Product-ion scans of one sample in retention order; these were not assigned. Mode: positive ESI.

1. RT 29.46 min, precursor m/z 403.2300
++++, above 70% of base peak at m/z 283.293.
++, 10-30% at m/z 284.302,329.175.
+, below 10% at m/z 361.298,384.419,385.316.

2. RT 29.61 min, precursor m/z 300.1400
++++, above 70% of base peak at m/z 283.288.
+++, 30-70% at m/z 199.168,200.045,282.193.
++, 10-30% at m/z 264.278.
+, below 10% at m/z 123.101,173.195,212.264,215.237,225.216,226.206,242.165,244.225,254.181,256.268,257.174,265.223,273.213.

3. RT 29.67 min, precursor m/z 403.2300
++++, above 70% of base peak at m/z 283.311.
++, 10-30% at m/z 284.267,329.133.
+, below 10% at m/z 313.348,343.186,361.335,384.350,385.318,386.238.

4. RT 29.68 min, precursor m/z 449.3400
++++, above 70% of base peak at m/z 431.346.
+++, 30-70% at m/z 335.158,389.163.
++, 10-30% at m/z 142.163,239.204,289.080,290.205,291.238,299.300,361.280,369.376,391.245,413.454,430.483,432.289.
+, below 10% at m/z 367.250,403.363,405.324.

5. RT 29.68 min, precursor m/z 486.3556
++++, above 70% of base peak at m/z 283.264,329.169.
+++, 30-70% at m/z 108.045,142.102,144.191,175.810,187.134,193.222,265.139,274.160,311.296,343.130,360.288,367.360,440.929.
++, 10-30% at m/z 457.905.

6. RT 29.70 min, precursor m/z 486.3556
++++, above 70% of base peak at m/z 399.257.
+++, 30-70% at m/z 468.384,469.250.
++, 10-30% at m/z 401.215,426.391.
+, below 10% at m/z 227.118,343.205,356.244,359.203,411.473,423.516,425.432,428.124,442.302,450.265,451.350,477.952,480.084.

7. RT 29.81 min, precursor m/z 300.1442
++++, above 70% of base peak at m/z 283.282.
+++, 30-70% at m/z 199.098,282.195.
++, 10-30% at m/z 200.157,240.269,242.258,258.119.
+, below 10% at m/z 131.092,225.243,226.265,238.274,241.148,243.210,244.170,254.319,256.138,265.308,269.287.

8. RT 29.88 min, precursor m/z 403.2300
++++, above 70% of base peak at m/z 283.274.
++, 10-30% at m/z 284.252,329.093.
+, below 10% at m/z 361.218,384.277,385.270.

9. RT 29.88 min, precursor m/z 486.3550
++++, above 70% of base peak at m/z 283.264,343.125.
+++, 30-70% at m/z 111.019,119.025,119.901,142.936,147.881,175.105,178.926,189.018,255.232,265.139,343.218,425.191,469.091.

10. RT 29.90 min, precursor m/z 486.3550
++++, above 70% of base peak at m/z 399.315.
+++, 30-70% at m/z 468.340,469.234.
++, 10-30% at m/z 401.052,451.291,467.520.
+, below 10% at m/z 265.317,283.296,311.295,324.295,367.294,397.414,409.194,413.262,426.250,427.197,428.235,450.273.

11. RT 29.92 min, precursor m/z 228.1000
++++, above 70% of base peak at m/z 210.134,211.196.
+++, 30-70% at m/z 170.110,187.051.
++, 10-30% at m/z 109.139,167.086,168.170,169.193,182.154,186.129,192.206,193.154,209.207.
+, below 10% at m/z 141.159,143.161,147.176,185.108,188.041.

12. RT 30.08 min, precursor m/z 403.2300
++++, above 70% of base peak at m/z 283.275.
++, 10-30% at m/z 284.268,329.132.
+, below 10% at m/z 343.261,361.210,367.302,384.332,385.282,386.330.

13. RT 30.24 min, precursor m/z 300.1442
++++, above 70% of base peak at m/z 282.180,283.212.
+++, 30-70% at m/z 199.047,200.113.
++, 10-30% at m/z 240.284,242.260,258.225.
+, below 10% at m/z 211.163,215.038,225.151,226.128,243.246,244.143,254.237,256.131,265.195,268.302,272.280.

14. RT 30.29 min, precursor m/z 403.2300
++++, above 70% of base peak at m/z 283.263.
++, 10-30% at m/z 284.339,329.136.
+, below 10% at m/z 272.987,343.041,345.267,361.301,384.415,385.301,386.332.

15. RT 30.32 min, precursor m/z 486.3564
++++, above 70% of base peak at m/z 283.265.
+++, 30-70% at m/z 265.141,281.137,311.294,329.173,343.131,468.347.
++, 10-30% at m/z 140.926,468.300.

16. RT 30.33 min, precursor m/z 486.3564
++++, above 70% of base peak at m/z 399.239.
+++, 30-70% at m/z 468.310,469.292.
++, 10-30% at m/z 401.117,426.409,467.443.
+, below 10% at m/z 311.298,329.218,372.275,385.232,397.351,398.433,400.054,423.299,428.263,442.195,450.689,451.303.

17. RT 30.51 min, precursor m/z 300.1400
++++, above 70% of base peak at m/z 282.214,283.164.
+++, 30-70% at m/z 199.179,200.187.
++, 10-30% at m/z 240.198,258.164,264.216,265.224.
+, below 10% at m/z 212.139,218.086,223.094,226.288,239.113,241.239,243.178,254.255,257.059,281.230.

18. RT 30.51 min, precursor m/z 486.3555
++++, above 70% of base peak at m/z 283.264.
+++, 30-70% at m/z 109.101,255.233,265.141,311.295,329.170,343.130,343.223.
++, 10-30% at m/z 134.952,134.960,143.888.

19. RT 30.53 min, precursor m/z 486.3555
++++, above 70% of base peak at m/z 399.260.
+++, 30-70% at m/z 468.385,469.296.
++, 10-30% at m/z 401.090,426.192,467.387.
+, below 10% at m/z 283.325,311.352,343.177,367.358,427.247,428.344,440.292,441.333,442.251,450.273,451.319,458.475.

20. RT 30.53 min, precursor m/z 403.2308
++++, above 70% of base peak at m/z 283.263.
++, 10-30% at m/z 284.267.
+, below 10% at m/z 384.229.

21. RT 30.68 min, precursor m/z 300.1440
++++, above 70% of base peak at m/z 199.039,282.255,283.120.
+++, 30-70% at m/z 200.067.
++, 10-30% at m/z 240.213,258.154.
+, below 10% at m/z 210.814,212.037,215.101,239.283,244.215,254.192,255.245,264.209,265.176,268.252,271.277,281.286.

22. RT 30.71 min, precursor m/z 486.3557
++++, above 70% of base peak at m/z 255.231,283.263.
+++, 30-70% at m/z 146.998,306.340,319.911,329.171,343.125,343.221,345.175,426.838,442.304,478.064.

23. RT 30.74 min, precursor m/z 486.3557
++++, above 70% of base peak at m/z 399.269.
+++, 30-70% at m/z 468.415,469.414.
++, 10-30% at m/z 401.246,426.363,451.306,467.416.
+, below 10% at m/z 255.246,283.251,396.251,398.451,422.735,428.264,440.280,441.312,442.247,450.273,477.701.

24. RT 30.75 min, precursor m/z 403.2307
++++, above 70% of base peak at m/z 283.269.
++, 10-30% at m/z 284.254,329.121,385.269.
+, below 10% at m/z 343.272,361.255,384.261,386.289.

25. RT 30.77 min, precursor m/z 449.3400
++++, above 70% of base peak at m/z 431.376.
+++, 30-70% at m/z 335.220,389.261.
++, 10-30% at m/z 141.151,239.176,289.208,290.223,291.172,361.333,391.327,413.337,430.471,432.346.
+, below 10% at m/z 309.232,319.165,369.288,403.279,405.262.

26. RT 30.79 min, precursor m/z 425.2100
++++, above 70% of base peak at m/z 365.165.
+++, 30-70% at m/z 407.312.
++, 10-30% at m/z 295.242,367.173,406.442,408.339.
+, below 10% at m/z 123.111,237.080,281.144,293.271,309.246,337.214,351.170,353.219,366.239,379.096,383.180,389.321.

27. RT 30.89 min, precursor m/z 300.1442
++++, above 70% of base peak at m/z 282.209,283.145.
+++, 30-70% at m/z 199.103,200.089,240.261.
++, 10-30% at m/z 214.980,254.249,281.260.
+, below 10% at m/z 169.206,183.097,226.111,236.258,239.173,241.186,242.263,244.225,258.141,259.134.

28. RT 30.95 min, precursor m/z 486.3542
++++, above 70% of base peak at m/z 283.264,343.128,343.225.
+++, 30-70% at m/z 108.950,156.838,265.139,310.199,330.998,398.734.

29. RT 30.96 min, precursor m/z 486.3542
++++, above 70% of base peak at m/z 399.281.
+++, 30-70% at m/z 468.378,469.352.
++, 10-30% at m/z 398.288,401.236,425.752,426.474,451.393.
+, below 10% at m/z 355.263,357.261,408.962,412.287,423.394,427.301,428.324,442.253,444.456,477.345.

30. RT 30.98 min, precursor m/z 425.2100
++++, above 70% of base peak at m/z 365.259.
+++, 30-70% at m/z 407.350.
++, 10-30% at m/z 295.200,367.263,406.493,408.386.
+, below 10% at m/z 123.049,251.221,281.147,293.199,309.248,337.271,351.244,364.351,369.319,379.428,383.387,389.331.

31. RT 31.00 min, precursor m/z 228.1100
++++, above 70% of base peak at m/z 210.172.
+++, 30-70% at m/z 170.153,193.242,209.240,211.200.
++, 10-30% at m/z 169.186,182.158,185.972,187.121,192.216.
+, below 10% at m/z 96.122,166.122,172.197,188.206,195.230,197.853,200.161,205.142.

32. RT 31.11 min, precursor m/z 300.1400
++++, above 70% of base peak at m/z 283.269.
+++, 30-70% at m/z 199.056,282.214.
++, 10-30% at m/z 200.141,240.251.
+, below 10% at m/z 169.078,226.242,237.285,239.206,241.263,243.283,244.168,254.293,256.176,258.200,264.286,265.235,272.199.

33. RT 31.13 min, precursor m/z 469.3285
++++, above 70% of base peak at m/z 469.324.
+++, 30-70% at m/z 451.361.
++, 10-30% at m/z 329.150,452.339.
+, below 10% at m/z 157.100,213.125,225.117,267.187,339.249,381.176,395.231,408.395,409.312,411.310,423.275,427.187,433.439,450.411.

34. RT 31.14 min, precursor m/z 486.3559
++++, above 70% of base peak at m/z 283.264.
+++, 30-70% at m/z 90.874,122.062,181.084,238.014,245.234,275.019,323.976.

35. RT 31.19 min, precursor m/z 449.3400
++++, above 70% of base peak at m/z 431.384.
+++, 30-70% at m/z 335.124,389.222.
++, 10-30% at m/z 141.123,142.182,239.154,290.115,291.113,309.206,319.208,361.257,369.300,391.355,403.370,405.310,413.338,432.329.
+, below 10% at m/z 343.278.

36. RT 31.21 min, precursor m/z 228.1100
++++, above 70% of base peak at m/z 210.148.
+++, 30-70% at m/z 170.141,211.171.
++, 10-30% at m/z 168.095,169.178,186.127,186.979,193.217,209.240.
+, below 10% at m/z 139.130,140.176,150.141,154.120,175.172,183.104,187.971,191.110,192.232.

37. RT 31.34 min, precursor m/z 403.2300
++++, above 70% of base peak at m/z 283.292.
++, 10-30% at m/z 284.307,329.170.
+, below 10% at m/z 273.236,343.152,361.246,384.315,385.277,386.351.

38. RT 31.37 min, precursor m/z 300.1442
++++, above 70% of base peak at m/z 282.204,283.211.
+++, 30-70% at m/z 199.105.
++, 10-30% at m/z 200.170,240.188,264.313,272.273.
+, below 10% at m/z 123.091,169.168,239.265,241.211,242.149,253.297,254.234,257.239,258.097,281.299,284.146.

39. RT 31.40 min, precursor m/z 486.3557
++++, above 70% of base peak at m/z 283.263,343.128.
+++, 30-70% at m/z 101.104,103.947,123.042,159.888,187.133,195.028,244.218,255.235,260.239,265.139,283.342,286.307,343.221,450.311.

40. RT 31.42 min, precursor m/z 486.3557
++++, above 70% of base peak at m/z 399.212.
+++, 30-70% at m/z 468.381,469.336.
++, 10-30% at m/z 401.191,426.330,451.336,467.438.
+, below 10% at m/z 255.313,283.287,311.324,337.072,399.843,410.936,413.331,428.309,440.426,450.301,477.876.

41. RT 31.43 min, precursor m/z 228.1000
++++, above 70% of base peak at m/z 210.120.
+++, 30-70% at m/z 193.208,211.182.
++, 10-30% at m/z 167.210,170.131,186.215,187.050,187.879,192.194,209.212.
+, below 10% at m/z 119.124,143.110,163.184,164.202,171.146,183.021,191.169,213.197.

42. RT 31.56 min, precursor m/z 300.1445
++++, above 70% of base peak at m/z 283.234.
+++, 30-70% at m/z 199.169,282.251.
++, 10-30% at m/z 200.176,240.220,254.199.
+, below 10% at m/z 167.964,180.206,215.094,241.155,242.202,243.204,256.216,258.218,264.164,265.327,272.278,281.245.

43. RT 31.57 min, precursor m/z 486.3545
++++, above 70% of base peak at m/z 255.233,283.263.
+++, 30-70% at m/z 123.041,129.943,165.090,181.168,191.879,265.141,271.820,306.100,309.291,311.297,329.174,343.131.
++, 10-30% at m/z 109.023,369.387.

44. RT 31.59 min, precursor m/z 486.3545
++++, above 70% of base peak at m/z 399.361.
+++, 30-70% at m/z 468.391,469.295.
++, 10-30% at m/z 401.214,428.296.
+, below 10% at m/z 283.342,337.210,343.249,357.070,398.459,423.233,426.314,429.380,440.528,450.308,451.369,477.319,478.032.

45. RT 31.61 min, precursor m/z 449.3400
++++, above 70% of base peak at m/z 431.357.
+++, 30-70% at m/z 335.109,389.225.
++, 10-30% at m/z 142.165,239.234,289.097,290.158,291.240,309.263,361.219,369.269,391.296,403.414,405.342,413.314,432.258.
+, below 10% at m/z 349.181,364.035.

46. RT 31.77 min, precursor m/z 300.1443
++++, above 70% of base peak at m/z 282.280,283.146.
+++, 30-70% at m/z 199.126,200.045.
++, 10-30% at m/z 240.195,254.266,258.165,264.170.
+, below 10% at m/z 168.053,198.254,210.120,211.182,225.068,236.279,238.131,242.114,243.274,283.974.

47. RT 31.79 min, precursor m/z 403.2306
++++, above 70% of base peak at m/z 283.263.
++, 10-30% at m/z 284.267.
+, below 10% at m/z 384.228,385.232.

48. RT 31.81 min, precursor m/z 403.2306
++++, above 70% of base peak at m/z 283.302.
++, 10-30% at m/z 284.261,329.141.
+, below 10% at m/z 272.962,343.322,345.101,361.192,384.290,385.306,386.351.

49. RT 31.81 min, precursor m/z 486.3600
++++, above 70% of base peak at m/z 283.263,311.293,343.125,401.260.
+++, 30-70% at m/z 98.951,106.049,123.042,141.996,162.153,180.078,186.089,237.998,309.316,318.830,366.665,377.222.

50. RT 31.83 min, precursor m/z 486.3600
++++, above 70% of base peak at m/z 399.276.
+++, 30-70% at m/z 468.406,469.344.
++, 10-30% at m/z 401.105,426.309,467.446.
+, below 10% at m/z 337.071,369.178,398.234,400.314,427.334,428.203,440.449,441.434,442.352,450.359,451.311,477.248.

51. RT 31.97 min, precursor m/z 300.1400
++++, above 70% of base peak at m/z 282.219,283.130.
+++, 30-70% at m/z 199.063,200.116.
++, 10-30% at m/z 240.203,243.119,253.994.
+, below 10% at m/z 137.146,169.992,208.145,214.998,225.044,237.229,242.136,258.175,264.220,265.293,273.303.

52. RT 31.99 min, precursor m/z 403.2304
++++, above 70% of base peak at m/z 283.305.
++, 10-30% at m/z 284.284,329.160,385.305.
+, below 10% at m/z 343.065,361.351,384.288,386.245.

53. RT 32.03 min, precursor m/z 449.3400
++++, above 70% of base peak at m/z 431.386.
+++, 30-70% at m/z 335.135,389.191.
++, 10-30% at m/z 141.120,239.134,289.209,290.284,291.218,309.289,361.273,364.094,367.309,369.432,387.440,391.323,403.357,413.347,432.300.

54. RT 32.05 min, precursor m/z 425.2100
++++, above 70% of base peak at m/z 365.196.
+++, 30-70% at m/z 407.293.
++, 10-30% at m/z 295.210,367.199,406.331,408.372.
+, below 10% at m/z 123.058,223.103,237.027,251.132,267.028,281.261,323.206,337.305,351.207,369.288,379.346,389.107.

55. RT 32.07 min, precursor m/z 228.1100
++++, above 70% of base peak at m/z 210.165.
+++, 30-70% at m/z 193.130,211.097.
++, 10-30% at m/z 168.200,169.092,170.112,182.184,187.101,192.193,200.171,209.208.
+, below 10% at m/z 111.138,140.044,156.185,167.123,175.192,186.081,205.147.

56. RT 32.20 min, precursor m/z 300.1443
++++, above 70% of base peak at m/z 283.173.
+++, 30-70% at m/z 199.105,200.199,282.210.
++, 10-30% at m/z 240.302,254.274,258.170,281.314.
+, below 10% at m/z 125.159,168.181,212.252,225.238,242.229,243.879,256.214,265.225,271.139,272.217.

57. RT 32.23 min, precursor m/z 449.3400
++++, above 70% of base peak at m/z 431.343.
+++, 30-70% at m/z 335.220.
++, 10-30% at m/z 239.237,291.312,309.322,369.266,389.226,391.292,403.416,430.421,432.335.
+, below 10% at m/z 279.125,290.162,308.370,319.338,393.064,405.354,413.391.

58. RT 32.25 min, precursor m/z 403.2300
++++, above 70% of base peak at m/z 283.311.
++, 10-30% at m/z 284.291,329.087,385.306.
+, below 10% at m/z 343.313,361.197,384.332,386.341.

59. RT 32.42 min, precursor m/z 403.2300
++++, above 70% of base peak at m/z 283.263.
++, 10-30% at m/z 284.267.
+, below 10% at m/z 384.228.

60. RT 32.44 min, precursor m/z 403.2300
++++, above 70% of base peak at m/z 283.269.
++, 10-30% at m/z 284.233,329.099.
+, below 10% at m/z 361.193,384.451,385.309,386.261.

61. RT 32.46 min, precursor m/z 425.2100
++++, above 70% of base peak at m/z 365.239,407.348.
++, 10-30% at m/z 295.238,367.192,406.338,408.331.
+, below 10% at m/z 193.130,251.116,253.135,267.221,281.176,293.184,311.258,337.257,351.324,369.262,379.301,383.328.

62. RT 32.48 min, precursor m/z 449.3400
++++, above 70% of base peak at m/z 431.331.
+++, 30-70% at m/z 335.178.
++, 10-30% at m/z 141.069,239.126,290.139,291.071,361.228,369.343,389.365,391.228,403.287,432.165.
+, below 10% at m/z 99.106,133.083,289.136,309.203,405.312,413.431.

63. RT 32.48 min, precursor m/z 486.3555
++++, above 70% of base peak at m/z 283.264,343.130.
+++, 30-70% at m/z 103.962,106.050,118.133,160.206,193.004,214.866,266.245,295.962,329.175,343.222,352.898,384.739,390.131.

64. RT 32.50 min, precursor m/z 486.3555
++++, above 70% of base peak at m/z 399.239.
+++, 30-70% at m/z 468.427,469.350.
++, 10-30% at m/z 401.263,451.321.
+, below 10% at m/z 283.258,397.411,404.268,423.291,426.405,427.405,428.283,440.339,441.351,442.319,444.349,467.466,477.847.

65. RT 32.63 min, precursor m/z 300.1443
++++, above 70% of base peak at m/z 282.288,283.220.
+++, 30-70% at m/z 199.159,200.117.
++, 10-30% at m/z 264.315.
+, below 10% at m/z 154.079,167.087,168.043,212.170,238.162,241.252,242.138,243.247,255.158,256.259,258.229,265.152,272.193.

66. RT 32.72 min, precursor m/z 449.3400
++++, above 70% of base peak at m/z 431.299.
+++, 30-70% at m/z 335.139.
++, 10-30% at m/z 141.142,142.139,239.114,289.274,290.163,291.196,361.322,369.358,389.326,391.257,405.144,413.307,430.261,432.259.
+, below 10% at m/z 309.242,403.363.

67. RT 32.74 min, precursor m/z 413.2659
++++, above 70% of base peak at m/z 301.128,413.272.
++, 10-30% at m/z 313.128.
+, below 10% at m/z 171.013,188.984,213.014,353.281,394.212,395.338,396.346.

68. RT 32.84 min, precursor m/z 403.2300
++++, above 70% of base peak at m/z 283.292.
++, 10-30% at m/z 284.269,329.084.
+, below 10% at m/z 343.242,361.198,384.379,385.279,386.245.

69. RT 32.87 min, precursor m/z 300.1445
++++, above 70% of base peak at m/z 283.220.
+++, 30-70% at m/z 199.098,200.108,282.198.
++, 10-30% at m/z 258.154.
+, below 10% at m/z 179.200,197.215,212.173,240.186,241.133,242.250,243.109,254.262,256.199,264.231,265.115,272.331,281.163.

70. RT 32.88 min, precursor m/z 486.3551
++++, above 70% of base peak at m/z 283.264,343.128.
+++, 30-70% at m/z 106.050,171.102,184.018,240.783,266.732,280.965,281.709,311.292,343.224,345.338,351.176,354.770,368.375,395.024,398.406,469.120.

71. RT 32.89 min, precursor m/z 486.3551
++++, above 70% of base peak at m/z 399.232.
+++, 30-70% at m/z 468.388,469.313.
++, 10-30% at m/z 401.211,426.280,428.294,451.285,467.457.
+, below 10% at m/z 396.318,397.265,423.295,425.235,427.402,441.378,442.361,444.097,450.262,477.446.

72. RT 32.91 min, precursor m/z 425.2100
++++, above 70% of base peak at m/z 365.180.
+++, 30-70% at m/z 407.284.
++, 10-30% at m/z 295.204,337.231,367.269,406.401,408.317.
+, below 10% at m/z 181.125,239.204,251.183,267.131,281.173,311.070,313.277,343.320,351.194,379.235,389.343.

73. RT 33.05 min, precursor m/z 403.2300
++++, above 70% of base peak at m/z 283.293.
++, 10-30% at m/z 284.303,329.121,385.320.
+, below 10% at m/z 343.190,361.170,384.298,386.261.

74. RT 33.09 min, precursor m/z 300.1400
++++, above 70% of base peak at m/z 282.255,283.148.
+++, 30-70% at m/z 199.039,200.200.
++, 10-30% at m/z 240.190,258.149,265.176,281.250.
+, below 10% at m/z 123.097,215.022,224.096,226.122,242.204,243.118,244.139,254.168,268.225,273.262.

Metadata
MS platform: LTQ Velos ETD
Study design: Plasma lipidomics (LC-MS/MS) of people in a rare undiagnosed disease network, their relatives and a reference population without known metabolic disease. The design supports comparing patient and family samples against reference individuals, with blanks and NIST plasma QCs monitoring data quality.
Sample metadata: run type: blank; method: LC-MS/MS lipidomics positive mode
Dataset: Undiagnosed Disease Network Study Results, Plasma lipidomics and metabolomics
